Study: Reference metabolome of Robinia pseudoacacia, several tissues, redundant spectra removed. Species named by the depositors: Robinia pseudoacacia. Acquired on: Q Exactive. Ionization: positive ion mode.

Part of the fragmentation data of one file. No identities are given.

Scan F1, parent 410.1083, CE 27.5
|m/z|I|
|:---|:---|
|81.0340|1|
|85.0290|1|
|116.0499|1|
|162.0551|100|
|410.1084|4|

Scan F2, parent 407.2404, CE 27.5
|m/z|I|
|:---|:---|
|55.0552|1|
|56.9657|1|
|57.0342|1|
|57.0707|1|
|61.0292|1|
|67.0549|1|
|69.0342|1|
|69.0705|1|
|70.0660|1|
|79.0546|1|
|81.0343|1|
|81.0706|1|
|83.0860|1|
|85.0291|1|
|91.0393|1|
|91.0545|1|
|105.0703|1|
|121.1013|1|
|133.1011|1|
|257.2661|1|
|267.0907|1|
|269.1051|1|
|285.1010|2|
|295.1519|1|
|301.2931|1|
|309.1679|1|
|325.1616|1|
|407.2406|100|

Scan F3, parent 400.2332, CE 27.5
|m/z|I|
|:---|:---|
|79.0549|2|
|103.0547|1|
|105.0704|100|
|122.0967|59|

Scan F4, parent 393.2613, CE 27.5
|m/z|I|
|:---|:---|
|67.0552|1|
|79.0548|1|
|81.0706|2|
|91.0547|2|
|93.0703|1|
|95.0860|1|
|105.0703|1|
|107.0862|1|
|119.0858|1|
|131.0857|1|
|172.0897|1|
|376.2598|2|
|393.2612|100|

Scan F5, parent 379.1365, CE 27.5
|m/z|I|
|:---|:---|
|69.0342|1|
|69.0705|1|
|70.0659|1|
|85.0291|1|
|86.0973|1|
|91.0546|1|
|119.0496|1|
|123.0450|1|
|147.0443|1|
|185.0415|1|
|194.0470|1|
|217.0834|2|
|233.0621|1|
|244.0967|1|
|338.1279|1|
|379.1367|100|

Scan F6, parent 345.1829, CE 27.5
|m/z|I|
|:---|:---|
|95.0861|69|
|122.0680|55|
|229.0250|60|
|249.1647|64|
|345.1825|100|

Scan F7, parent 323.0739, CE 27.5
|m/z|I|
|:---|:---|
|71.0888|6|
|189.8324|3|
|191.0710|3|
|210.8954|4|
|323.0741|100|

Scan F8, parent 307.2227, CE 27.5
|m/z|I|
|:---|:---|
|60.0816|4|
|104.1075|100|

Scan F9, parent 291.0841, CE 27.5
|m/z|I|
|:---|:---|
|56.9655|11|
|74.9760|11|
|76.0512|15|
|84.0813|13|
|85.0292|15|
|96.0555|13|
|97.0649|16|
|98.9758|13|
|110.9240|9|
|111.0148|9|
|114.0664|12|
|131.8315|10|
|143.0016|12|
|273.1549|19|
|291.0824|100|

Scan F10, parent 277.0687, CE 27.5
|m/z|I|
|:---|:---|
|94.8616|70|
|101.0089|100|
|157.0349|81|

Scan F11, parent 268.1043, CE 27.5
|m/z|I|
|:---|:---|
|136.0620|100|
|268.1042|9|

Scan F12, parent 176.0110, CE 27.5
|m/z|I|
|:---|:---|
|70.0287|2|
|70.0328|2|
|132.0212|100|
|176.0112|26|

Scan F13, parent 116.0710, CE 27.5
|m/z|I|
|:---|:---|
|70.0660|100|
|116.0710|17|

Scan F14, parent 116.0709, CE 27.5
|m/z|I|
|:---|:---|
|70.0659|100|
|116.0710|16|
